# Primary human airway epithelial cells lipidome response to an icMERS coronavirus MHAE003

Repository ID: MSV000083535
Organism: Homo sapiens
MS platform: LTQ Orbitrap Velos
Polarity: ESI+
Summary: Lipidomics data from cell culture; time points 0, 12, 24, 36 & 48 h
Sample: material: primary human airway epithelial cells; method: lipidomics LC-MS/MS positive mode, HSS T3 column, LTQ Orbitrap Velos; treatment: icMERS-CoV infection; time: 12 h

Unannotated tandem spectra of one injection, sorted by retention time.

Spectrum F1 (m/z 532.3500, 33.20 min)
strong (>30%): 475.5576 476.4518 514.6992 515.6270
medium (5-30%): 351.6737 486.7143 487.6517 489.4940 496.7489 513.7419

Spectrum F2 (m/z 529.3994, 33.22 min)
strong (>30%): 417.2187 473.2818
medium (5-30%): 211.0516 267.1147 361.1562

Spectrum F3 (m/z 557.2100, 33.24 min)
strong (>30%): 540.1690
medium (5-30%): 183.1949 340.1201 501.4023 538.6666

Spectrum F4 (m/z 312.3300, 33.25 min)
strong (>30%): 149.1044 157.1952 213.1639 241.7446 270.3285
medium (5-30%): 183.2086 252.2786

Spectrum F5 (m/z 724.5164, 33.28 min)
strong (>30%): 210.2283
medium (5-30%): 630.7185 706.7932
weak (<5%): 210.9043 227.2823 625.8108

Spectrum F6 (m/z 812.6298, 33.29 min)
strong (>30%): 184.0734 207.9979
medium (5-30%): 120.9659 298.3472 459.2696 519.3813 588.4310 605.5497 627.5294
weak (<5%): 629.4681

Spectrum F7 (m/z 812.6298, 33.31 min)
strong (>30%): 515.4832
medium (5-30%): 208.0903 605.8109 627.8173 725.7872 753.7477 794.6859
weak (<5%): 516.3344 778.7877

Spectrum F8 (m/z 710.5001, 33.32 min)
strong (>30%): 195.1835 692.7589
medium (5-30%): 569.7397 625.6597 647.7607 650.7383 652.8292 674.9146 691.9939 693.7180

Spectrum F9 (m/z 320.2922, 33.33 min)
strong (>30%): 124.1297 152.1598 175.2113 179.2076 222.2068 236.1593 249.2634 263.3225 265.2072 303.2722

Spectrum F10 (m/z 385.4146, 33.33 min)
strong (>30%): 217.1224
medium (5-30%): 188.0832 189.0911

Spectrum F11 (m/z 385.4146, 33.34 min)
strong (>30%): 217.2376
medium (5-30%): 189.1734 329.3437 368.4420

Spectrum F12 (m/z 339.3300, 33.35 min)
strong (>30%): 83.0995 109.1433 123.1596 135.1722 137.1284 149.1882 227.2409 241.2934 283.3058 322.3356

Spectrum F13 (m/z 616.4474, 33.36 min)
strong (>30%): 503.5422 515.4890 516.4720 517.5118 529.5831 598.6605 599.5889
medium (5-30%): 476.5520 504.5934 518.5596

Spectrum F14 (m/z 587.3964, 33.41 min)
strong (>30%): 515.4162 529.4733 569.6011
medium (5-30%): 475.5084 527.5723 531.4774 542.5634 543.6602 568.7330 570.3824

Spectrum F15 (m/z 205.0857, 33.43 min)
strong (>30%): 135.1458 147.0923 149.0645 163.1722 188.2102
medium (5-30%): 121.1614 130.0376 164.0786 177.1364 202.0301

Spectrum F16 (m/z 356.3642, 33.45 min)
strong (>30%): 231.2059 273.2979 301.2919 339.4151
medium (5-30%): 90.1096 203.1776 217.2120 245.2751 283.3380 340.3917

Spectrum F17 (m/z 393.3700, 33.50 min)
strong (>30%): 376.3933
medium (5-30%): 109.1447 123.1587 136.0460 137.1007 189.2199 239.2974 281.3267 309.3865 336.3230

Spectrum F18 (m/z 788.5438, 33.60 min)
strong (>30%): 603.7880 770.8062
medium (5-30%): 184.1544 634.7035 674.5958 752.7386 754.8259 771.8864
weak (<5%): 675.7576 676.8049

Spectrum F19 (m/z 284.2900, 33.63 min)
strong (>30%): 266.2888 267.3157
medium (5-30%): 123.1646 178.1878 184.2093 202.1891 224.1649 226.2688 228.2560 239.2579

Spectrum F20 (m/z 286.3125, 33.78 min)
strong (>30%): 269.3024
medium (5-30%): 212.2299 213.1650 230.2693 253.0348 270.3082
weak (<5%): 72.0434

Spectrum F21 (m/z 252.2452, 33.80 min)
strong (>30%): 140.1429
medium (5-30%): 140.8873 210.2348

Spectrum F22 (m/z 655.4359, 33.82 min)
strong (>30%): 599.5330 637.7222 638.7236
medium (5-30%): 370.4534 579.6863 595.7136 597.7332 619.9734 623.7065 636.8080

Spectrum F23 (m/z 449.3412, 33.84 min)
strong (>30%): 247.2555 389.4339 391.4662 393.4122 421.5188 430.5135 432.5252
medium (5-30%): 109.1189 193.2125 376.4436

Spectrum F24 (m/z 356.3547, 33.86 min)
strong (>30%): 103.1363 242.1888 296.3676 312.3537 337.8339
medium (5-30%): 269.1984 273.7223 313.0797 320.3836 329.2495

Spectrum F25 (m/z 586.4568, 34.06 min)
strong (>30%): 530.3578 568.6528
medium (5-30%): 474.2471 499.5650 526.6241 528.5996 541.5642 551.5923 554.6714 569.6054

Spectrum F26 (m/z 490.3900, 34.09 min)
strong (>30%): 473.5079
medium (5-30%): 273.2374 305.3297 391.4359 434.4956 455.4576 471.6778 472.7021
weak (<5%): 329.3648

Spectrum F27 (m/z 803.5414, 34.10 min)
strong (>30%): 413.3873
medium (5-30%): 618.7117 684.6063 691.8124 785.7144

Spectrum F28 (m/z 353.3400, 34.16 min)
strong (>30%): 95.0856 97.1013 109.1012 111.1169 123.1169 149.1326 353.3393
medium (5-30%): 125.0961 137.1324 151.1482

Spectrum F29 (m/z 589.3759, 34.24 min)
strong (>30%): 530.4322
medium (5-30%): 114.9619 140.1429 163.8079 270.0887 470.3600 480.9470 526.4102 529.4605 531.4284

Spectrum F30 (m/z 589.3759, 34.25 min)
strong (>30%): 529.6649 530.5814 531.6649 570.6721 571.6121
medium (5-30%): 477.5593 526.6152 533.5810 544.6486 572.5735
